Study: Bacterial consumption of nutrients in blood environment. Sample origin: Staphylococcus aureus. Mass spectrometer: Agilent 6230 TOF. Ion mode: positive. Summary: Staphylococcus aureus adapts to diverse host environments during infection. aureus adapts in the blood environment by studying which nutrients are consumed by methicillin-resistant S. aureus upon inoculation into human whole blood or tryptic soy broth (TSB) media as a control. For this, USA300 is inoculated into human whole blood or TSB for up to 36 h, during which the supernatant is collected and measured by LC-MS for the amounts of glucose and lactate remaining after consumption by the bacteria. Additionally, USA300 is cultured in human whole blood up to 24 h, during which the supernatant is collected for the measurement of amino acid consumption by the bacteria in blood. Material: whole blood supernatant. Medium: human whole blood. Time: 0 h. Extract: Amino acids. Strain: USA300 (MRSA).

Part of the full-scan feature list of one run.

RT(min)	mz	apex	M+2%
5.10	166.087	5.8e6	1
5.10	207.115	1.4e6	-
5.10	224.130	6.6e5	-
5.10	134.045	5.9e5	-
5.10	120.081	3.4e5	-
5.10	409.188	2.9e5	13
5.10	175.073	1.6e5	-
5.10	810.601	9.4e4	27
5.10	274.277	7.5e4	-
5.10	680.491	6.3e4	17
5.11	176.093	1.3e5	-
5.13	786.601	1.9e5	14
5.13	386.176	6.8e4	-
5.13	209.103	4.9e4	-
5.15	134.110	1.2e5	-
5.15	240.126	1.1e5	-
5.16	182.083	1.1e6	1
5.16	223.110	2.8e5	-
5.18	247.147	2.3e6	2
5.18	280.144	9.8e4	-
5.20	294.159	5.6e5	4
5.20	191.087	2.9e5	-
5.20	245.189	1.1e5	-
5.20	152.057	1.1e5	-
5.20	646.509	7.7e4	15
5.20	133.032	6.6e4	-
5.20	316.142	5.3e4	-
5.21	132.102	1.3e7	-
5.21	173.130	4.4e6	-
5.21	190.146	1.9e6	-
5.21	86.096	1.3e6	-
5.21	701.561	6.2e5	-
5.21	192.158	8.2e4	-
5.21	514.288	6.5e4	-
5.21	729.591	6.3e4	16
5.21	723.541	5.5e4	-
5.23	148.061	2.8e6	79
5.23	231.173	6.6e5	-
5.23	230.117	4.3e5	-
5.23	703.574	2.6e5	10
5.23	189.090	2.5e5	-
5.23	376.225	2.4e5	-
5.23	130.050	9.4e4	-
5.23	102.055	8.4e4	-
5.23	675.545	8.2e4	-
5.23	84.044	7.9e4	-
5.23	492.280	6.0e4	-
5.23	272.200	5.5e4	-
5.25	261.148	1.9e5	-
5.25	491.288	1.3e5	-
5.25	513.271	7.9e4	-
5.26	229.157	7.7e5	-
5.26	427.292	1.5e5	-
5.26	203.141	1.5e5	-
5.26	288.197	1.4e5	-
5.26	279.138	1.2e5	-
5.26	604.305	1.1e5	-
5.26	360.203	1.0e5	-
5.26	889.483	9.5e4	-
5.26	138.091	7.3e4	-
5.26	217.156	6.4e4	-
5.26	332.215	5.3e4	-
5.28	118.086	3.0e6	-
5.28	114.066	1.4e6	-
5.28	159.114	9.2e5	-
5.28	72.080	4.2e5	-
5.28	176.130	4.0e5	-
5.28	342.224	3.4e5	-
5.28	215.141	2.9e5	-
5.28	120.066	2.6e5	-
5.28	439.294	1.8e5	-
5.28	385.248	1.8e5	-
5.28	286.203	1.3e5	-
5.28	219.136	1.1e5	-
5.28	104.070	1.1e5	-
5.28	172.111	1.1e5	-
5.28	558.333	1.1e5	-
5.28	155.093	8.5e4	-
5.28	233.154	8.1e4	-
5.28	758.412	7.3e4	-
5.28	158.093	7.3e4	-
5.28	530.302	6.7e4	-
5.28	790.416	6.3e4	-
5.28	161.095	6.2e4	-
5.28	473.281	5.8e4	-
5.30	227.128	8.0e5	-
5.30	911.464	3.8e5	16
5.30	780.393	1.6e5	-
5.30	433.247	1.0e5	-
5.30	245.139	1.0e5	-
5.30	498.309	6.3e4	-
5.30	455.230	5.8e4	-
5.30	584.279	5.8e4	-
5.30	540.352	5.2e4	-
5.30	450.277	5.0e4	-
5.31	407.230	3.5e5	-
5.31	90.054	2.4e5	-
5.31	580.314	1.3e5	-
5.31	552.284	1.3e5	-
5.31	350.208	1.2e5	-
5.31	131.084	9.2e4	-
5.31	483.230	7.5e4	-
5.31	421.244	6.9e4	-
5.31	546.327	6.5e4	-
5.31	812.398	6.3e4	-
5.33	249.110	5.9e5	-
5.33	60.056	3.4e5	-
5.33	130.097	3.2e5	-
5.35	136.049	1.0e6	-
5.35	177.077	4.6e5	-
5.35	243.159	1.9e5	-
5.35	101.072	1.4e5	-
5.35	151.126	7.8e4	-
5.35	165.139	7.3e4	-
5.35	152.023	6.2e4	-
5.36	74.096	9.0e6	-
5.36	187.157	7.5e5	-
5.36	115.123	5.2e5	-
5.36	132.138	2.2e5	-
5.36	150.129	2.0e5	-
5.36	218.081	6.3e4	-
5.38	134.118	5.0e4	-
5.40	102.127	2.1e5	-
5.40	178.126	1.7e5	-
5.41	122.092	8.4e5	-
5.55	163.087	3.2e5	-
5.55	146.070	2.1e5	-
5.58	199.993	8.0e4	-
5.60	180.102	1.5e5	-
5.60	566.892	5.7e4	-
5.61	430.918	8.2e4	-
5.66	498.905	6.7e4	-
5.66	634.878	4.9e4	-
5.68	226.954	2.4e5	-
5.68	362.930	1.0e5	3
5.70	546.357	1.4e5	7
5.71	173.032	1.8e5	-
5.78	294.943	1.0e5	-
5.80	544.340	1.1e5	-
5.88	158.965	1.4e5	-
5.90	542.325	2.6e5	-
5.90	610.312	7.3e4	-
5.95	518.326	5.1e5	-
5.96	104.107	4.5e6	-
5.96	586.312	1.4e5	-
6.08	546.356	1.7e5	6
6.08	566.325	5.2e4	-
6.18	544.340	1.5e5	-
6.28	610.312	1.0e5	-
6.29	542.325	3.6e5	-
6.29	116.071	9.7e4	-
6.34	105.107	3.8e5	-
6.36	518.326	7.0e5	7
6.36	586.312	1.9e5	6
6.38	654.299	6.4e4	-
6.54	90.977	3.8e5	-
6.59	383.151	1.3e5	-
6.61	132.004	2.7e5	-
6.61	190.048	1.7e5	-
6.61	149.020	1.1e5	-
6.61	173.074	5.8e4	-
6.69	701.496	7.2e5	9
6.71	769.482	6.1e4	-
6.81	204.126	6.9e4	-
7.09	769.482	6.4e4	13
7.11	701.496	7.2e5	9
7.11	717.469	1.6e5	18
7.18	116.071	1.8e5	-
7.19	242.929	7.3e4	-
7.61	147.078	5.8e4	-
7.81	200.072	1.7e5	-
7.81	184.097	5.9e4	-
7.86	162.115	6.3e5	-
7.93	174.941	6.2e4	-
8.13	140.071	5.1e5	-
8.13	181.100	1.0e5	-
8.16	156.045	1.4e6	8
8.16	118.088	4.1e5	-
8.16	257.152	1.5e5	-
8.18	156.046	1.5e6	8
8.18	273.126	1.0e5	-
8.21	177.138	1.0e5	-
8.23	204.127	8.8e4	-
8.39	146.117	8.1e4	-
8.41	106.046	1.5e5	-
8.43	106.952	1.7e5	-
8.43	141.114	6.9e4	-
8.49	139.074	6.3e5	-
8.49	147.979	1.2e5	-
8.49	160.136	6.2e4	-
8.49	164.996	5.8e4	-
8.58	122.059	2.8e6	-
8.59	82.034	5.1e4	-
8.68	254.166	4.4e5	-
8.68	60.057	8.8e4	-
8.88	177.139	1.6e5	-
8.89	140.072	5.1e5	-
8.91	156.046	2.2e6	7
8.91	118.089	9.4e5	-
8.91	273.127	4.2e5	8
